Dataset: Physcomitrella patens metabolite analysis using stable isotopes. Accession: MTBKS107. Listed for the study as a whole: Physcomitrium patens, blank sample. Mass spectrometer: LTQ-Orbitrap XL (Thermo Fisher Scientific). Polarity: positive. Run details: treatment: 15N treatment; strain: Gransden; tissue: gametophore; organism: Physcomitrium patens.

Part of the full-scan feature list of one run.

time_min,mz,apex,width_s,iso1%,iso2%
31.42,349.199,5.0e5,12,18,-
31.42,470.260,4.4e5,9,21,-
31.54,621.249,1.9e5,58,-,-
31.61,226.180,4.0e5,11,13,-
31.71,381.242,1.8e5,9,28,-
31.79,667.296,2.3e5,10,35,9
31.91,555.092,4.8e5,11,34,5
31.98,323.258,3.4e5,11,24,-
31.98,257.205,3.2e5,9,15,-
31.98,305.248,1.6e5,14,21,-
32.06,403.246,2.7e5,11,23,-
32.06,633.415,2.6e5,11,46,10
32.26,484.275,6.6e5,12,-,-
32.38,555.092,4.7e5,14,33,-
32.57,557.108,1.9e5,14,30,5
32.61,232.191,1.8e5,12,13,-
32.65,299.269,2.7e5,12,18,-
32.89,214.180,3.4e5,21,11,-
32.93,363.214,5.8e5,12,16,-
33.17,407.258,2.8e5,12,25,-
33.37,321.242,2.7e5,14,19,-
33.48,373.344,2.5e5,12,24,-
33.48,233.111,2.0e5,14,12,-
33.89,705.319,5.3e5,11,42,9
33.92,129.364,3.8e5,16,-,-
33.96,873.706,9.9e5,13,9,-
33.96,873.456,9.4e5,13,80,-
33.96,873.207,5.5e5,13,80,-
33.96,129.401,3.9e5,13,-,-
33.96,872.957,3.0e5,13,-,-
33.96,129.438,2.9e5,13,-,-
33.96,129.327,2.5e5,11,-,-
33.96,886.936,2.4e5,16,84,-
33.96,886.686,1.8e5,13,160,-
33.96,129.475,1.7e5,13,-,-
33.96,872.708,1.4e5,13,-,-
34.03,214.253,6.4e5,11,14,-
34.11,615.405,5.7e5,12,43,11
34.28,230.248,1.4e5,11,-,-
34.46,285.236,3.2e5,12,15,-
34.94,186.091,3.2e5,12,13,-
34.98,318.300,3.0e5,10,-,-
35.02,651.359,2.6e5,10,36,6
35.02,668.385,1.6e5,10,23,-
35.14,869.457,4.2e5,15,88,-
35.14,868.958,1.6e5,15,-,-
35.18,869.208,2.7e5,15,155,-
35.18,128.809,1.6e5,15,-,-
35.18,128.772,1.6e5,15,-,-
35.31,228.196,2.9e5,10,-,-
35.31,547.316,1.7e5,18,32,-
35.48,235.169,4.5e5,15,14,-
35.52,539.322,2.2e5,9,32,-
35.56,273.254,2.3e5,21,16,-
35.56,387.180,1.4e5,14,21,-
35.71,291.196,7.2e5,11,19,-
35.71,397.354,6.1e5,11,24,4
35.86,181.122,3.5e5,7,16,-
36.09,617.420,5.2e5,22,46,11
36.09,615.405,1.8e5,12,42,-
36.13,223.064,8.1e5,17,6,10
36.26,291.196,8.4e5,12,17,2
36.30,638.430,1.5e5,156,-,-
36.30,602.420,1.4e5,59,-,-
36.30,603.423,1.4e5,57,-,-
36.30,640.437,1.4e5,160,-,-
36.34,639.434,1.7e5,155,-,-
36.47,1109.551,6.7e5,16,-,-
36.47,677.374,2.3e5,11,34,-
36.51,1109.302,3.9e5,16,-,-
36.51,1109.053,2.2e5,16,-,-
36.51,181.122,1.7e5,19,14,-
36.51,1108.804,1.4e5,16,-,-
36.65,206.067,1.4e5,13,-,-
36.82,617.420,7.8e5,17,46,10
36.93,291.195,2.2e5,13,22,-
36.97,165.076,3.8e5,8,7,-
37.00,418.222,2.5e5,19,25,-
37.03,285.133,5.2e5,12,14,-
37.03,474.249,3.9e5,14,29,3
37.03,488.264,3.1e5,12,30,-
37.03,267.123,3.0e5,12,16,-
37.03,425.136,2.9e5,17,21,7
37.03,281.102,2.8e5,12,15,-
37.03,369.170,2.8e5,12,28,-
37.03,811.309,2.2e5,14,47,10
37.03,471.249,2.2e5,12,31,-
37.03,105.070,2.1e5,12,10,-
37.03,241.567,1.9e5,12,26,-
37.03,457.233,1.6e5,12,25,-
37.03,414.140,1.4e5,10,43,-
37.10,469.280,1.5e5,11,23,-
37.21,294.264,9.9e5,25,15,1
37.25,266.233,1.0e6,20,15,5
37.25,267.230,3.3e5,20,15,-
37.25,271.188,2.9e5,23,15,-
37.25,173.154,1.9e5,20,9,-
37.25,280.248,1.5e5,23,13,-
37.45,519.321,2.6e5,12,30,-
37.45,518.324,2.6e5,12,-,-
37.86,518.324,3.6e5,14,-,-
37.86,519.321,3.2e5,14,25,-
37.94,307.206,2.3e5,10,25,-
37.94,343.227,1.5e5,10,22,-
37.97,387.180,5.6e5,12,26,-
37.97,301.287,2.0e5,10,16,-
38.12,225.190,1.8e5,12,-,-
38.18,495.322,2.5e5,12,23,-
38.18,494.324,2.4e5,12,-,-
38.47,615.405,4.6e5,21,44,-
38.51,330.337,9.4e5,12,20,-
38.51,127.479,2.3e5,19,-,-
38.51,127.442,1.9e5,23,-,-
38.51,127.516,1.7e5,23,-,-
38.51,307.206,1.6e5,12,23,-
38.51,874.212,1.5e5,21,-,-
38.55,860.732,5.3e5,26,10,-
38.55,860.482,4.8e5,26,87,-
38.55,860.232,2.8e5,23,87,-
38.55,859.983,1.4e5,21,-,-
38.62,679.390,1.0e6,12,34,9
38.62,696.416,5.8e5,10,28,6
38.62,661.379,4.5e5,12,39,8
38.62,499.327,3.0e5,12,31,-
38.62,517.337,1.9e5,12,31,-
38.62,355.284,1.5e5,10,30,-
38.71,387.180,2.7e5,23,25,-
38.75,703.390,1.6e5,12,36,-
38.92,327.283,2.0e5,10,19,-
39.13,599.410,8.7e5,35,42,9
39.18,1171.852,6.5e5,20,163,-
39.18,1171.603,4.3e5,18,219,-
39.18,1171.354,2.5e5,20,-,-
39.18,1171.105,1.5e5,18,-,-
39.34,479.290,3.2e5,10,23,-
39.39,317.211,2.3e5,15,19,-
39.39,679.390,2.1e5,12,39,-
39.39,703.390,1.7e5,10,38,-
39.39,517.337,1.6e5,12,22,-
39.39,696.417,1.4e5,12,22,-
39.47,503.290,8.5e5,12,29,3
39.47,489.306,5.9e5,12,26,-
39.47,327.253,4.7e5,12,22,-
39.51,506.333,7.0e5,12,26,4
39.54,685.503,2.4e5,48,-,-
39.67,682.493,3.6e5,51,-,-
39.67,684.499,3.6e5,48,-,-
39.67,683.496,3.6e5,53,-,-
39.67,681.490,3.2e5,51,-,-
39.67,680.486,2.0e5,56,-,-
39.67,686.506,1.6e5,48,61,-
39.74,257.190,5.3e5,15,18,-
39.77,317.211,2.3e5,17,23,-
39.84,544.340,1.1e6,12,-,-
39.84,545.337,9.7e5,12,33,5
39.84,482.324,1.4e5,12,-,-
39.99,503.290,1.0e6,12,26,3
39.99,479.290,2.0e5,12,24,-
40.03,633.415,1.6e5,17,36,11
40.15,655.390,9.6e5,13,32,7
40.15,322.222,4.2e5,13,18,-
40.15,637.379,3.9e5,13,35,5
40.15,672.417,3.1e5,13,23,-
40.15,305.196,2.8e5,13,14,-
40.15,493.337,2.3e5,15,29,-
40.15,475.327,2.1e5,15,31,-
40.19,350.254,1.4e5,15,24,-
40.24,1168.103,5.7e5,25,90,-
40.24,215.157,4.5e5,12,-,-
40.24,1167.854,4.0e5,25,137,-
40.24,1167.604,2.4e5,25,-,-
40.24,257.190,1.5e5,12,22,-
40.39,544.340,9.9e5,13,-,-
40.39,545.337,8.7e5,13,34,5
40.39,288.253,5.5e5,12,17,-
40.39,617.420,3.1e5,15,41,11
40.42,520.340,5.2e5,12,-,-
40.42,521.337,4.6e5,12,28,-
40.53,387.180,1.4e5,23,-,-
40.64,275.201,2.7e5,13,18,-
40.80,357.350,2.5e5,11,27,-
40.83,256.227,1.9e5,21,18,-
40.86,592.485,2.0e5,189,-,-
40.90,428.277,1.5e5,10,45,-
40.96,589.475,1.7e5,191,-,-
41.06,1140.648,2.4e5,43,-,-
41.06,590.479,2.0e5,193,-,-
41.06,583.416,1.5e5,16,49,-
41.06,672.418,1.4e5,12,25,-
41.10,655.391,2.1e5,12,31,-
41.10,493.338,1.5e5,12,26,-
41.13,330.280,4.8e5,16,20,-
41.13,1142.980,3.9e5,43,5,-
41.13,228.196,2.7e5,84,17,-
41.22,1141.312,9.9e5,48,-,-
41.22,856.986,2.0e5,50,-,-
41.26,1142.646,7.6e5,45,-,-
41.33,779.569,7.1e5,215,-,-
41.33,856.735,3.1e5,42,-,-
41.33,856.485,2.4e5,46,28,-
41.36,1140.980,4.5e5,50,-,-
41.36,244.191,4.0e5,84,15,-
41.36,941.622,4.0e5,208,58,19
41.36,591.482,2.2e5,184,-,-
41.36,761.558,1.8e5,204,-,-
41.36,699.493,1.4e5,37,-,-
41.40,958.648,6.9e5,222,58,18
41.40,698.489,1.4e5,42,-,-
41.47,496.341,2.4e5,13,-,-
41.47,497.338,1.9e5,13,23,-
41.47,759.418,1.4e5,24,43,12
41.51,780.572,3.6e5,220,-,-
41.51,421.272,1.7e5,59,-,-
41.55,374.364,5.3e5,11,30,-
41.55,867.476,1.6e5,11,46,14
41.73,454.294,1.9e5,13,11,-
41.93,409.275,3.2e5,10,32,-
41.93,593.489,1.5e5,191,-,-
41.97,326.379,3.1e5,12,27,-
42.01,386.364,1.6e5,10,27,-
42.22,787.451,1.6e5,16,38,-
42.30,404.278,2.0e5,10,50,-
42.33,583.432,1.5e5,14,42,-
42.39,689.429,2.4e5,10,35,13
42.42,336.239,4.6e5,13,16,-
42.45,319.213,2.9e5,13,17,-
42.58,540.428,4.6e5,11,33,-
42.65,424.803,2.6e5,13,72,-
42.68,409.275,2.0e5,11,29,-
42.72,271.243,4.3e5,13,20,-
42.79,522.358,5.9e5,13,-,-
42.79,523.355,5.8e5,13,30,4
42.79,713.429,2.2e5,15,46,10
42.79,481.308,2.0e5,13,25,-
42.87,170.097,9.6e5,13,12,-
42.94,213.149,1.1e6,13,14,-
42.94,181.123,1.8e5,16,11,-
42.94,617.423,1.4e5,48,-,-
43.25,354.286,4.5e5,14,19,-
43.25,418.293,1.6e5,12,51,-
43.29,283.207,1.8e5,21,21,-
43.29,365.249,1.7e5,12,24,-
43.41,522.358,1.7e5,21,-,-
43.41,523.355,1.5e5,24,32,9
43.45,591.501,8.8e5,228,44,-
43.45,312.364,7.2e5,12,23,-
43.45,753.554,5.2e5,239,50,-
43.45,301.217,5.1e5,14,23,-
43.45,915.607,2.6e5,228,60,-
43.49,610.374,4.5e5,12,12,27
43.49,611.370,3.8e5,12,32,6
43.53,523.329,4.7e5,11,30,4
43.53,379.286,1.8e5,11,31,-
43.53,558.366,1.7e5,14,31,-
43.57,287.238,9.9e5,14,22,2
43.64,499.329,5.6e5,12,26,3
43.64,355.286,2.2e5,12,20,-
43.64,534.366,2.0e5,12,29,-
43.64,438.818,2.0e5,14,89,-
43.64,517.339,1.5e5,12,25,-
43.73,343.228,5.3e5,15,24,3
43.77,793.536,6.5e5,34,-,-
43.77,794.539,6.3e5,34,-,-
43.77,795.543,5.3e5,34,78,54
43.77,790.526,2.8e5,36,-,-
43.81,792.533,5.5e5,36,-,-
43.85,791.529,4.5e5,34,-,-
43.93,289.254,2.9e5,15,24,-
43.93,271.243,2.5e5,15,26,-
44.01,301.217,2.7e5,14,24,-
44.01,619.438,1.6e5,12,50,8
44.05,379.286,1.8e5,14,23,-
44.13,708.419,2.0e5,16,37,-
44.32,932.634,5.5e5,203,56,17
44.32,355.286,1.7e5,12,24,-
44.32,517.339,1.6e5,12,30,-
44.32,200.205,1.6e5,17,24,-
44.32,534.366,1.5e5,12,30,-
44.66,825.487,5.1e5,13,45,11
44.66,842.514,2.4e5,13,45,9
44.66,663.434,1.6e5,13,34,-
44.82,553.329,2.6e5,17,28,3
44.82,409.275,2.0e5,12,37,-
44.82,708.419,1.6e5,47,32,-
44.86,391.265,6.6e5,12,29,4
44.86,373.254,3.4e5,12,30,-
44.86,671.428,1.6e5,12,29,20
44.99,226.217,1.6e5,15,16,-
45.07,616.465,2.0e5,12,31,-
45.15,568.459,8.5e5,10,35,6
45.15,309.244,1.7e5,132,23,-
45.19,613.485,7.3e5,119,49,28
45.19,792.565,4.9e5,119,43,11
45.19,775.538,3.7e5,112,55,26
45.19,617.498,1.7e5,56,-,-
45.19,618.502,1.6e5,53,-,-
45.23,616.495,1.8e5,56,-,-
45.27,327.079,4.8e5,12,20,-
45.27,303.233,4.5e5,12,20,-
45.27,572.439,3.4e5,12,30,6
45.27,391.265,2.4e5,14,32,-
45.42,601.427,1.7e5,32,42,-
45.42,712.479,1.5e5,15,-,-
45.46,595.376,1.0e6,18,34,5
45.53,528.413,4.9e5,15,23,-
45.53,267.173,2.7e5,11,9,-
45.53,545.472,1.5e5,13,39,-
45.57,679.477,8.5e5,38,-,-
45.57,683.490,7.4e5,38,67,-
45.68,680.480,1.1e6,38,-,-
45.68,682.486,9.7e5,38,-,-
45.68,678.473,5.9e5,38,-,-
45.71,484.386,6.5e5,13,27,4
45.75,467.360,1.4e5,16,24,-
45.87,839.482,1.4e5,16,53,16
45.91,691.444,5.7e5,12,41,10
45.91,529.391,5.3e5,12,30,6
45.91,316.286,4.8e5,12,18,-
45.91,853.498,2.6e5,12,44,12
45.91,888.535,2.4e5,14,52,14
45.95,440.360,8.5e5,14,24,-
45.95,423.333,2.1e5,14,21,-
46.10,618.430,5.3e5,16,39,8
46.10,565.406,4.3e5,11,44,-
46.10,617.422,1.6e5,28,-,-
46.17,396.333,8.4e5,16,23,2
46.17,379.307,3.1e5,16,22,-
46.21,393.353,1.7e5,57,29,-
46.25,295.228,4.9e5,13,20,-
46.29,309.222,3.2e5,13,23,-
46.32,352.307,5.9e5,15,20,-
46.32,380.338,1.6e5,15,22,-
46.36,335.280,4.9e5,13,21,-
46.36,705.423,1.5e5,13,36,7
46.39,609.390,5.5e5,17,16,3
46.43,608.394,3.4e5,17,24,27
46.43,319.228,2.5e5,13,22,-
46.47,327.233,7.0e5,15,25,3
46.47,291.254,3.8e5,13,16,-
46.47,308.280,3.5e5,13,16,-
46.74,364.270,6.0e5,12,20,-
46.74,347.244,3.4e5,12,16,-
46.74,818.566,1.4e5,25,43,-
46.84,855.551,5.1e5,29,-,-
46.84,856.555,5.0e5,29,-,-
46.84,857.558,4.7e5,29,80,56
46.84,854.548,4.4e5,29,-,-
46.84,853.545,3.4e5,29,-,-
46.84,852.541,2.6e5,29,-,-
46.95,666.436,6.8e5,17,61,25
47.02,341.095,2.5e5,10,17,-
47.09,715.433,3.1e5,12,37,9
47.12,961.592,2.1e5,10,50,17
47.12,338.336,1.8e5,10,-,-
47.22,274.262,1.4e5,37,-,-
47.28,340.349,4.3e5,56,7,-
47.28,674.441,2.3e5,17,16,36
47.28,675.437,1.9e5,15,42,11
47.35,687.438,8.4e5,15,37,8
47.35,542.441,2.1e5,19,38,8
47.38,583.416,8.8e5,15,41,-
47.38,601.427,6.5e5,22,42,10
47.38,565.406,2.7e5,15,45,-
47.38,338.349,2.4e5,50,17,-
47.38,338.352,1.8e5,34,23,-
47.41,675.678,5.2e5,42,47,-
47.41,338.335,2.2e5,20,29,-
47.47,338.332,1.5e5,53,18,-
47.65,660.434,4.5e5,16,36,8
47.65,607.386,2.6e5,16,37,23
47.65,625.397,2.4e5,16,40,9
47.82,756.484,1.7e5,14,-,-
47.82,757.479,1.4e5,16,46,12
47.91,703.433,1.8e5,14,43,7
47.91,335.238,1.7e5,14,23,-
47.91,634.410,1.4e5,16,17,29
47.94,569.433,5.2e5,99,11,3
47.94,585.432,2.8e5,63,42,-
47.94,567.422,1.9e5,99,-,-
47.94,298.275,1.4e5,13,15,-
47.97,830.557,1.8e5,61,48,-
48.09,791.482,6.4e5,17,39,11
48.09,826.519,3.8e5,18,48,11
48.12,729.485,4.0e5,15,51,10
48.12,629.428,2.4e5,18,37,-
48.15,728.489,4.7e5,15,-,-
48.28,617.422,3.1e5,111,43,-
48.28,700.457,1.5e5,22,15,29
48.35,279.160,7.5e5,12,15,-
48.35,149.024,2.3e5,12,8,-
48.35,205.087,1.7e5,12,11,-
48.42,583.417,4.7e5,15,46,-
48.42,565.406,1.8e5,15,43,-
48.46,797.476,9.8e5,13,49,12
48.65,791.482,2.6e5,19,41,13
48.65,826.519,2.1e5,19,43,-
48.69,349.275,2.1e5,23,29,-
48.73,383.259,4.9e5,16,27,3
48.77,604.437,1.1e6,49,-,-
48.77,603.434,9.6e5,49,-,-
